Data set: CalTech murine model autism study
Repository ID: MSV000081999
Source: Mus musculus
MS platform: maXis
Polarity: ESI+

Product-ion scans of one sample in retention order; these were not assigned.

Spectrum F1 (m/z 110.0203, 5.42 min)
(87.002, 100) / (96.010, 92) / (97.007, 17) / (99.007, 23)

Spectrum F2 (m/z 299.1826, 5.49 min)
(103.042, 10) / (111.102, 19) / (131.066, 12) / (153.058, 11) / (155.017, 8) / (171.046, 6)
(195.105, 7) / (240.143, 5) / (241.213, 11) / (254.255, 5) / (261.905, 5) / (271.061, 9)
(272.932, 7) / (273.137, 15) / (278.781, 6) / (280.205, 6) / (281.905, 7) / (299.181, 100)

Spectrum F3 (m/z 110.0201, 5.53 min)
(81.062, 16) / (87.004, 100) / (95.015, 26) / (98.012, 26) / (99.017, 55) / (100.011, 31)
(105.014, 32)

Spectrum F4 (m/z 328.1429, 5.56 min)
(145.096, 7) / (181.109, 6) / (201.025, 11) / (201.090, 7) / (202.102, 15) / (208.103, 32)
(213.086, 7) / (215.106, 7) / (216.118, 9) / (218.111, 9) / (221.015, 7) / (238.109, 26)
(239.123, 22) / (241.114, 10) / (242.105, 7) / (245.117, 13) / (247.122, 14) / (252.129, 8)
(259.114, 7) / (261.111, 6) / (268.124, 33) / (275.142, 9) / (277.124, 9) / (279.228, 9)
(289.128, 41) / (298.130, 100) / (307.030, 10) / (310.130, 38) / (311.106, 8) / (326.141, 7)
(328.142, 98)

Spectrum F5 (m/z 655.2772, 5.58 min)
(128.049, 2) / (132.083, 3) / (159.103, 2) / (201.065, 2) / (235.210, 3) / (293.218, 2)
(327.098, 2) / (364.138, 2) / (405.186, 2) / (409.189, 2) / (413.489, 2) / (427.175, 2)
(464.215, 4) / (465.213, 3) / (473.204, 2) / (478.224, 2) / (479.256, 2) / (492.275, 2)
(512.271, 2) / (523.226, 3) / (537.252, 11) / (538.270, 2) / (581.232, 3) / (582.237, 2)
(593.399, 3) / (594.244, 2) / (596.220, 4) / (596.267, 15) / (596.451, 2) / (597.269, 5)
(611.254, 2) / (637.251, 4) / (651.854, 2) / (652.331, 3) / (653.371, 2) / (655.276, 100)

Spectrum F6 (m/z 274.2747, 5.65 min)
(140.026, 7) / (147.115, 9) / (179.136, 9) / (196.041, 6) / (229.062, 6) / (239.126, 7)
(241.248, 7) / (245.138, 8) / (256.273, 11) / (261.092, 8) / (274.271, 100)

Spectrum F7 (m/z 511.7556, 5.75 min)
(87.100, 7) / (104.060, 6) / (108.088, 6) / (119.094, 7) / (135.115, 11) / (141.077, 7)
(147.118, 10) / (149.135, 6) / (175.147, 6) / (201.005, 8) / (203.181, 7) / (217.195, 7)
(271.212, 8) / (271.255, 6) / (275.006, 6) / (279.035, 18) / (280.062, 6) / (287.043, 8)
(293.008, 8) / (297.112, 6) / (306.335, 6) / (319.037, 7) / (319.239, 6) / (335.030, 6)
(395.057, 7) / (396.250, 6) / (425.096, 6) / (449.285, 6) / (481.093, 14) / (491.246, 13)
(500.247, 100) / (500.312, 11) / (500.742, 76) / (501.250, 16) / (501.749, 8) / (502.237, 8)

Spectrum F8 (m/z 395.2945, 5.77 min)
(91.050, 2) / (109.098, 3) / (113.055, 3) / (121.104, 4) / (142.079, 2) / (149.136, 3)
(151.111, 3) / (157.105, 7) / (169.102, 4) / (182.116, 4) / (182.154, 3) / (183.116, 4)
(185.135, 4) / (187.147, 4) / (193.122, 3) / (197.135, 5) / (201.139, 2) / (202.100, 2)
(211.151, 7) / (211.980, 3) / (251.168, 3) / (252.188, 3) / (253.200, 4) / (255.174, 3)
(260.129, 3) / (283.245, 3) / (288.202, 3) / (323.244, 3) / (336.173, 3) / (342.251, 3)
(359.260, 10) / (365.676, 3) / (378.280, 3) / (379.319, 2) / (392.776, 3) / (395.298, 100)

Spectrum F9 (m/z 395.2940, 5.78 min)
(81.071, 12) / (87.044, 7) / (106.069, 14) / (109.103, 17) / (119.094, 9) / (156.891, 8)
(157.101, 12) / (168.096, 9) / (186.136, 7) / (187.149, 9) / (205.082, 6) / (206.910, 9)
(209.154, 8) / (211.148, 24) / (225.150, 10) / (237.163, 7) / (237.185, 7) / (239.181, 7)
(267.214, 7) / (277.016, 10) / (305.225, 7) / (318.654, 9) / (324.244, 8) / (339.241, 13)
(357.022, 7) / (358.296, 7) / (359.215, 8) / (359.267, 15) / (360.713, 7) / (375.384, 10)
(377.281, 17) / (379.313, 20) / (389.223, 7) / (393.234, 10) / (393.306, 7) / (395.299, 100)

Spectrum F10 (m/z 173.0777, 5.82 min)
(131.960, 8) / (149.935, 7) / (150.009, 17) / (153.960, 7) / (155.107, 8) / (167.974, 4)
(173.078, 100)

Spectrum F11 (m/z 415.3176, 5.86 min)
(121.103, 11) / (129.072, 17) / (145.098, 13) / (159.119, 15) / (184.071, 10) / (201.159, 16)
(213.165, 19) / (216.096, 10) / (218.896, 10) / (222.109, 10) / (225.161, 10) / (233.103, 13)
(239.182, 10) / (253.194, 10) / (255.208, 37) / (256.145, 10) / (256.218, 11) / (267.327, 12)
(272.227, 17) / (277.219, 13) / (281.236, 10) / (287.196, 10) / (289.159, 18) / (291.245, 11)
(306.671, 21) / (317.112, 11) / (355.226, 12) / (357.282, 17) / (357.676, 10) / (358.272, 10)
(375.288, 19) / (397.311, 100) / (398.303, 24) / (399.311, 17) / (413.292, 25) / (415.319, 31)

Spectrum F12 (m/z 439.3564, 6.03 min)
(81.074, 11) / (85.028, 13) / (93.071, 6) / (95.084, 13) / (109.102, 10) / (119.088, 13)
(122.107, 7) / (125.097, 7) / (145.098, 7) / (147.116, 9) / (157.104, 7) / (159.115, 11)
(160.123, 9) / (165.130, 7) / (173.136, 23) / (177.161, 8) / (185.132, 10) / (191.177, 9)
(203.183, 7) / (205.193, 11) / (215.180, 10) / (219.167, 18) / (226.166, 9) / (229.158, 10)
(229.200, 9) / (238.181, 7) / (251.122, 7) / (271.034, 7) / (285.215, 11) / (321.256, 11)
(391.335, 11) / (403.342, 10) / (409.338, 9) / (421.363, 13) / (437.341, 13) / (439.353, 100)

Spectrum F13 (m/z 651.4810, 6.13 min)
(86.095, 32) / (87.099, 12) / (192.046, 11) / (201.162, 14) / (205.082, 15) / (231.169, 14)
(242.113, 12) / (258.119, 11) / (263.181, 18) / (274.046, 15) / (281.232, 14) / (300.161, 16)
(323.045, 13) / (335.214, 40) / (337.234, 100) / (342.143, 16) / (355.141, 13) / (385.911, 14)
(391.310, 12) / (416.163, 16) / (429.303, 11) / (430.192, 12) / (437.360, 16) / (438.092, 12)
(529.299, 13) / (579.572, 13) / (591.153, 12) / (593.011, 15) / (593.387, 12) / (613.260, 12)
(615.400, 12) / (617.256, 15) / (626.292, 14) / (626.337, 13) / (645.342, 16) / (649.292, 19)

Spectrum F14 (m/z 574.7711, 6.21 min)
(127.036, 9) / (141.015, 10) / (147.118, 10) / (171.045, 9) / (175.120, 17) / (179.183, 10)
(185.017, 11) / (189.008, 11) / (231.178, 9) / (233.058, 9) / (239.104, 9) / (241.164, 12)
(255.049, 10) / (271.240, 9) / (279.051, 9) / (285.098, 9) / (304.153, 11) / (305.211, 10)
(365.287, 9) / (381.276, 9) / (396.147, 9) / (400.257, 13) / (422.325, 9) / (425.108, 9)
(457.358, 9) / (481.082, 41) / (509.298, 9) / (553.987, 10) / (554.256, 9) / (560.930, 11)
(563.266, 100) / (563.767, 61) / (564.263, 20) / (564.769, 9) / (572.891, 10) / (574.768, 11)

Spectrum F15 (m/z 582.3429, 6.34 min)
(119.050, 5) / (127.044, 6) / (128.047, 6) / (136.934, 6) / (145.102, 8) / (146.061, 60)
(147.065, 9) / (148.068, 5) / (162.085, 5) / (167.078, 5) / (174.053, 15) / (188.129, 5)
(189.040, 5) / (190.046, 5) / (192.065, 100) / (193.070, 9) / (229.018, 5) / (263.074, 6)
(277.212, 6) / (294.240, 6) / (323.028, 10) / (355.265, 6) / (367.292, 5) / (382.183, 7)
(386.952, 7) / (434.229, 6) / (451.074, 13) / (465.259, 5) / (470.330, 7) / (492.542, 5)
(546.241, 5) / (548.262, 10) / (549.259, 8) / (579.339, 7) / (580.645, 5) / (582.343, 20)

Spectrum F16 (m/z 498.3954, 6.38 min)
(95.086, 6) / (119.084, 7) / (121.099, 8) / (145.103, 8) / (149.134, 7) / (159.114, 5)
(161.135, 5) / (173.134, 6) / (175.147, 14) / (177.165, 5) / (187.150, 7) / (189.163, 10)
(193.157, 10) / (201.163, 10) / (205.159, 22) / (207.172, 6) / (215.178, 4) / (217.157, 4)
(219.173, 7) / (221.201, 4) / (223.171, 10) / (231.175, 4) / (233.190, 22) / (234.192, 5)
(243.205, 4) / (269.227, 4) / (409.349, 7) / (421.347, 36) / (422.355, 5) / (427.362, 4)
(439.358, 40) / (440.357, 6) / (457.370, 100) / (458.368, 25) / (459.372, 6)

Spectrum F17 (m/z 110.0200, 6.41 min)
(87.002, 61) / (95.890, 76) / (98.012, 76) / (99.012, 100) / (99.964, 37)

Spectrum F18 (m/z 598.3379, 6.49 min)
(162.056, 57) / (163.061, 4) / (190.051, 24) / (208.061, 100) / (209.063, 7) / (355.261, 24)
(356.262, 5) / (562.307, 6) / (580.337, 5)

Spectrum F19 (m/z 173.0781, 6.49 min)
(114.089, 8) / (125.964, 9) / (131.931, 7) / (149.941, 10) / (150.014, 16) / (167.942, 10)
(167.975, 10) / (168.907, 5) / (173.078, 100)

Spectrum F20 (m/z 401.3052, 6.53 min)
(123.118, 16) / (130.083, 21) / (131.087, 16) / (133.064, 12) / (133.104, 42) / (144.092, 12)
(147.055, 16) / (159.120, 28) / (160.117, 16) / (161.132, 29) / (163.113, 16) / (171.099, 12)
(171.118, 16) / (175.111, 30) / (175.145, 17) / (193.095, 15) / (198.141, 17) / (199.153, 17)
(209.143, 13) / (223.154, 17) / (226.161, 12) / (227.143, 22) / (227.176, 22) / (241.198, 19)
(323.293, 12) / (337.252, 47) / (338.248, 14) / (341.256, 17) / (355.274, 17) / (370.715, 13)
(371.303, 18) / (373.316, 13) / (383.299, 100) / (384.299, 27) / (385.263, 13) / (401.301, 89)

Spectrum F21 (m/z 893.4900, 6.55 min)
(109.109, 9) / (119.086, 8) / (127.040, 9) / (129.101, 10) / (141.018, 18) / (145.051, 26)
(177.165, 9) / (203.176, 11) / (205.196, 9) / (212.103, 7) / (215.754, 7) / (216.181, 8)
(229.194, 8) / (241.193, 9) / (243.204, 7) / (273.058, 9) / (347.257, 8) / (351.177, 8)
(405.353, 11) / (423.363, 100) / (424.361, 14) / (425.361, 9) / (452.194, 8) / (484.242, 12)
(549.395, 10) / (564.378, 7) / (567.405, 23) / (568.399, 12) / (585.374, 9) / (599.395, 7)
(743.437, 18) / (761.450, 9) / (860.760, 8) / (862.114, 8) / (876.935, 8) / (890.127, 8)

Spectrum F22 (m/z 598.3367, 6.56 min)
(162.056, 52) / (190.049, 24) / (191.049, 8) / (208.061, 100) / (209.064, 7) / (355.261, 34)
(356.267, 9) / (373.272, 5) / (562.320, 7) / (580.325, 7)

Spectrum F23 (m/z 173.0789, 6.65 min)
(92.902, 4) / (102.996, 5) / (132.971, 7) / (139.111, 5) / (149.944, 4) / (150.970, 12)
(154.967, 4) / (155.970, 5) / (173.079, 100)

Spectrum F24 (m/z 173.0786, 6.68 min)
(110.062, 7) / (149.936, 9) / (150.966, 14) / (173.077, 100)

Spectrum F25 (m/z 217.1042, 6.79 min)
(152.895, 8) / (155.974, 12) / (168.981, 3) / (202.867, 6) / (203.150, 3) / (217.105, 100)

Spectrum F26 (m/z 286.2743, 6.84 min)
(85.101, 3) / (96.089, 5) / (122.102, 3) / (135.084, 6) / (157.099, 4) / (173.001, 3)
(197.068, 4) / (207.943, 3) / (221.099, 6) / (226.135, 3) / (234.146, 10) / (245.148, 7)
(248.255, 7) / (256.261, 14) / (257.266, 8) / (268.261, 26) / (286.276, 100)

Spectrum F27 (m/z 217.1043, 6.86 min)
(88.955, 8) / (113.963, 12) / (119.088, 8) / (125.120, 4) / (136.116, 8) / (151.938, 21)
(158.083, 9) / (159.101, 8) / (161.880, 12) / (190.087, 7) / (205.811, 11) / (217.104, 100)

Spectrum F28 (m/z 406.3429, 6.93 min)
(120.082, 2) / (123.045, 1) / (149.110, 1) / (189.160, 1) / (203.110, 2) / (226.121, 1)
(228.976, 1) / (254.283, 1) / (268.298, 2) / (290.266, 2) / (305.157, 1) / (307.264, 1)
(330.238, 1) / (333.326, 28) / (334.332, 6) / (335.310, 1) / (335.332, 2) / (344.116, 2)
(359.965, 1) / (360.303, 1) / (360.339, 20) / (361.318, 3) / (361.351, 2) / (362.349, 12)
(363.369, 2) / (371.308, 1) / (406.345, 100)

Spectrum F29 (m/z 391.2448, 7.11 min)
(81.071, 3) / (100.076, 4) / (125.135, 5) / (167.070, 4) / (173.129, 3) / (203.064, 3)
(203.178, 3) / (209.128, 3) / (227.202, 5) / (228.979, 3) / (233.004, 5) / (238.142, 6)
(255.215, 3) / (269.012, 3) / (287.059, 7) / (300.022, 4) / (300.273, 2) / (312.862, 3)
(323.662, 4) / (337.294, 8) / (338.196, 3) / (347.047, 3) / (348.251, 4) / (357.158, 3)
(367.009, 3) / (368.187, 3) / (373.168, 5) / (385.183, 3) / (388.756, 6) / (391.244, 100)

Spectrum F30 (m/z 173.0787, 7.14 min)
(125.008, 8) / (131.929, 7) / (141.955, 7) / (153.958, 11) / (155.972, 16) / (167.947, 5)
(167.973, 6) / (173.077, 100)
